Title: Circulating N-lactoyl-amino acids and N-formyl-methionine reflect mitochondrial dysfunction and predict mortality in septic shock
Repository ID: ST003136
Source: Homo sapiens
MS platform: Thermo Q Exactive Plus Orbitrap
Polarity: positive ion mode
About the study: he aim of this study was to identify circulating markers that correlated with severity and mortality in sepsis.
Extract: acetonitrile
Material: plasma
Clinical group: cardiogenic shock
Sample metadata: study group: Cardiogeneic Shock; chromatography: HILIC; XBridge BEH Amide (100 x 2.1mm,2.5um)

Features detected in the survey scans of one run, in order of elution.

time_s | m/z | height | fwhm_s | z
236 | 291.069 | 4.3e4 | 5 | -
236 | 347.000 | 3.8e4 | 6 | -
236 | 349.958 | 3.4e4 | 6 | -
236 | 146.034 | 3.4e4 | 8 | -
236 | 214.836 | 3.3e4 | 9 | -
237 | 285.084 | 6.1e4 | 6 | -
237 | 356.134 | 5.0e4 | 5 | -
237 | 199.180 | 5.0e4 | 41 | -
237 | 347.961 | 4.3e4 | 5 | -
237 | 120.056 | 3.3e4 | 13 | -
238 | 185.165 | 7.1e4 | 5 | -
238 | 313.100 | 5.7e4 | 9 | -
238 | 183.069 | 5.5e4 | 9 | -
240 | 100.076 | 2.8e5 | 6 | -
240 | 104.992 | 2.6e5 | 11 | -
240 | 75.055 | 2.3e5 | 74 | -
240 | 160.133 | 2.2e5 | 7 | -
240 | 73.076 | 2.1e5 | 5 | -
240 | 174.112 | 1.6e5 | 6 | -
240 | 275.106 | 5.5e4 | 14 | -
240 | 136.048 | 4.6e4 | 8 | -
240 | 216.077 | 4.1e4 | 5 | -
240 | 195.088 | 4.0e4 | 5 | -
240 | 174.998 | 3.5e4 | 6 | -
241 | 307.019 | 3.4e5 | 4 | -
241 | 87.100 | 2.5e5 | 4 | -
241 | 132.080 | 2.3e5 | 4 | -
241 | 251.128 | 1.7e5 | 7 | -
241 | 533.091 | 1.2e5 | 8 | -
241 | 309.016 | 1.2e5 | 4 | -
241 | 467.152 | 1.2e5 | 10 | -
241 | 209.117 | 7.8e4 | 9 | -
241 | 109.076 | 3.4e4 | 6 | -
241 | 206.067 | 3.3e4 | 40 | -
242 | 244.154 | 8.1e5 | 7 | 1
242 | 213.160 | 3.7e4 | 30 | -
243 | 130.065 | 6.9e5 | 4 | 1
243 | 157.076 | 4.7e5 | 6 | -
243 | 265.035 | 3.2e5 | 10 | -
243 | 196.108 | 2.6e5 | 5 | -
243 | 199.001 | 2.6e5 | 14 | -
243 | 175.086 | 2.6e5 | 7 | -
243 | 158.084 | 1.7e5 | 5 | -
243 | 219.076 | 1.7e5 | 8 | -
243 | 462.197 | 1.3e5 | 11 | -
243 | 491.106 | 1.0e5 | 8 | -
243 | 395.195 | 7.5e4 | 5 | -
243 | 263.150 | 7.2e4 | 7 | -
243 | 173.071 | 6.7e4 | 5 | -
243 | 157.975 | 3.8e4 | 11 | -
243 | 112.087 | 3.7e4 | 14 | -
245 | 431.169 | 8.3e5 | 6 | 1
245 | 206.095 | 8.1e5 | 6 | -
245 | 475.132 | 5.8e5 | 7 | 1
245 | 170.060 | 5.7e5 | 6 | -
245 | 701.203 | 3.8e5 | 6 | 1
245 | 291.031 | 3.7e5 | 6 | -
245 | 143.073 | 3.5e5 | 6 | -
245 | 679.222 | 3.3e5 | 6 | 1
245 | 117.057 | 3.3e5 | 7 | 1
245 | 456.212 | 3.0e5 | 6 | -
245 | 189.068 | 2.9e5 | 6 | -
245 | 142.065 | 2.5e5 | 7 | -
245 | 115.054 | 2.4e5 | 5 | -
245 | 333.078 | 2.4e5 | 6 | -
245 | 338.149 | 2.1e5 | 5 | -
245 | 176.037 | 1.9e5 | 13 | -
245 | 468.259 | 1.8e5 | 5 | -
245 | 463.086 | 1.8e5 | 4 | -
245 | 221.092 | 1.8e5 | 6 | -
245 | 587.244 | 1.5e5 | 4 | -
245 | 160.076 | 1.5e5 | 8 | -
245 | 290.035 | 1.4e5 | 6 | -
245 | 453.150 | 1.4e5 | 6 | -
245 | 228.076 | 1.3e5 | 7 | -
245 | 563.246 | 1.2e5 | 6 | -
245 | 218.092 | 1.2e5 | 13 | -
245 | 176.128 | 1.0e5 | 11 | -
245 | 203.081 | 9.8e4 | 8 | -
245 | 378.240 | 9.3e4 | 13 | -
245 | 117.070 | 5.3e4 | 4 | -
245 | 585.227 | 5.2e4 | 5 | -
245 | 268.105 | 5.0e4 | 6 | -
245 | 427.159 | 4.7e4 | 6 | -
245 | 360.131 | 4.7e4 | 7 | -
245 | 402.237 | 4.6e4 | 9 | -
245 | 115.095 | 3.8e4 | 39 | -
246 | 560.306 | 5.4e5 | 6 | 1
246 | 359.112 | 3.8e5 | 7 | -
246 | 565.261 | 3.6e5 | 5 | -
246 | 94.065 | 3.2e5 | 7 | -
246 | 77.038 | 3.0e5 | 5 | -
246 | 386.238 | 3.0e5 | 5 | -
246 | 408.251 | 2.1e5 | 5 | -
246 | 380.256 | 2.0e5 | 23 | -
246 | 430.264 | 1.9e5 | 7 | -
246 | 74.024 | 1.7e5 | 8 | -
246 | 375.085 | 1.4e5 | 6 | -
246 | 611.342 | 1.2e5 | 6 | -
246 | 99.067 | 1.1e5 | 51 | -
246 | 760.583 | 1.0e5 | 15 | 1
246 | 478.197 | 8.1e4 | 16 | -
246 | 266.105 | 8.0e4 | 20 | -
246 | 214.089 | 6.7e4 | 31 | -
246 | 314.147 | 6.1e4 | 38 | -
246 | 446.135 | 5.9e4 | 12 | -
246 | 782.567 | 5.3e4 | 15 | -
246 | 197.001 | 5.1e4 | 14 | -
246 | 332.082 | 5.0e4 | 7 | -
246 | 784.583 | 4.9e4 | 14 | -
246 | 481.217 | 3.9e4 | 9 | -
247 | 167.083 | 8.8e5 | 6 | -
247 | 91.054 | 8.4e5 | 7 | 1
247 | 190.086 | 7.6e5 | 6 | -
247 | 428.249 | 3.4e5 | 3 | -
247 | 121.078 | 3.3e5 | 6 | -
247 | 171.149 | 3.0e5 | 122 | -
247 | 472.275 | 2.9e5 | 5 | -
247 | 364.225 | 2.7e5 | 6 | 2
247 | 85.028 | 2.4e5 | 3 | -
247 | 450.261 | 2.2e5 | 5 | -
247 | 758.569 | 1.9e5 | 16 | 1
247 | 494.288 | 1.6e5 | 5 | -
247 | 119.073 | 1.5e5 | 6 | -
247 | 121.065 | 1.5e5 | 6 | -
247 | 102.046 | 1.5e5 | 6 | -
247 | 452.277 | 1.5e5 | 5 | -
247 | 262.960 | 1.1e5 | 5 | -
247 | 229.154 | 1.0e5 | 14 | -
247 | 786.599 | 1.0e5 | 16 | -
247 | 123.084 | 8.2e4 | 18 | -
247 | 662.193 | 8.2e4 | 5 | -
247 | 188.158 | 7.9e4 | 7 | -
247 | 502.222 | 7.5e4 | 6 | -
247 | 147.113 | 7.3e4 | 8 | -
247 | 609.327 | 7.0e4 | 8 | -
247 | 382.271 | 6.9e4 | 14 | -
247 | 217.082 | 6.5e4 | 21 | -
247 | 113.071 | 6.4e4 | 73 | -
247 | 82.053 | 6.4e4 | 18 | -
247 | 117.066 | 5.7e4 | 12 | -
247 | 616.312 | 4.9e4 | 5 | -
247 | 147.121 | 4.2e4 | 8 | -
248 | 94.065 | 9.3e5 | 5 | 1
248 | 253.056 | 7.7e5 | 7 | 1
248 | 192.105 | 6.4e5 | 7 | -
248 | 136.076 | 6.2e5 | 8 | 1
248 | 247.048 | 6.0e5 | 6 | 1
248 | 175.079 | 4.9e5 | 7 | -
248 | 88.076 | 3.9e5 | 52 | -
248 | 207.112 | 3.3e5 | 6 | -
248 | 406.235 | 2.8e5 | 5 | -
248 | 622.363 | 2.8e5 | 5 | -
248 | 384.222 | 2.7e5 | 5 | -
248 | 666.390 | 2.1e5 | 5 | -
248 | 144.102 | 1.8e5 | 8 | -
248 | 285.075 | 1.8e5 | 6 | -
248 | 428.172 | 1.7e5 | 5 | -
248 | 479.127 | 1.6e5 | 6 | -
248 | 477.213 | 1.6e5 | 10 | -
248 | 148.076 | 1.5e5 | 6 | -
248 | 305.186 | 1.4e5 | 9 | -
248 | 275.124 | 1.3e5 | 7 | -
248 | 750.410 | 1.1e5 | 6 | -
248 | 198.062 | 1.1e5 | 5 | -
248 | 408.179 | 1.0e5 | 15 | -
248 | 358.115 | 9.0e4 | 5 | -
248 | 105.070 | 8.6e4 | 6 | -
248 | 104.062 | 8.0e4 | 7 | -
248 | 128.107 | 7.7e4 | 14 | -
248 | 224.095 | 7.6e4 | 12 | -
248 | 188.049 | 7.5e4 | 12 | -
248 | 116.082 | 7.0e4 | 26 | -
248 | 301.049 | 6.8e4 | 5 | -
248 | 89.071 | 6.4e4 | 50 | -
248 | 431.183 | 6.3e4 | 5 | -
248 | 183.102 | 6.2e4 | 8 | -
248 | 312.155 | 6.1e4 | 14 | -
248 | 228.232 | 5.9e4 | 21 | -
248 | 440.117 | 5.7e4 | 5 | -
248 | 145.076 | 4.5e4 | 22 | -
248 | 95.060 | 4.3e4 | 23 | -
248 | 93.021 | 3.8e4 | 56 | -
249 | 593.333 | 3.9e5 | 8 | 1
249 | 303.095 | 3.5e5 | 5 | -
249 | 578.338 | 3.5e5 | 5 | -
249 | 281.113 | 3.3e5 | 5 | -
249 | 534.311 | 2.9e5 | 5 | -
249 | 234.167 | 2.7e5 | 7 | -
249 | 120.045 | 2.6e5 | 8 | -
249 | 85.028 | 2.6e5 | 5 | -
249 | 305.162 | 2.5e5 | 7 | -
249 | 436.122 | 2.4e5 | 8 | -
249 | 166.100 | 2.1e5 | 7 | -
249 | 163.086 | 2.1e5 | 7 | -
249 | 261.094 | 2.0e5 | 8 | -
249 | 226.082 | 2.0e5 | 7 | -
249 | 397.111 | 1.9e5 | 7 | -
249 | 203.053 | 1.9e5 | 9 | -
249 | 236.171 | 1.7e5 | 6 | -
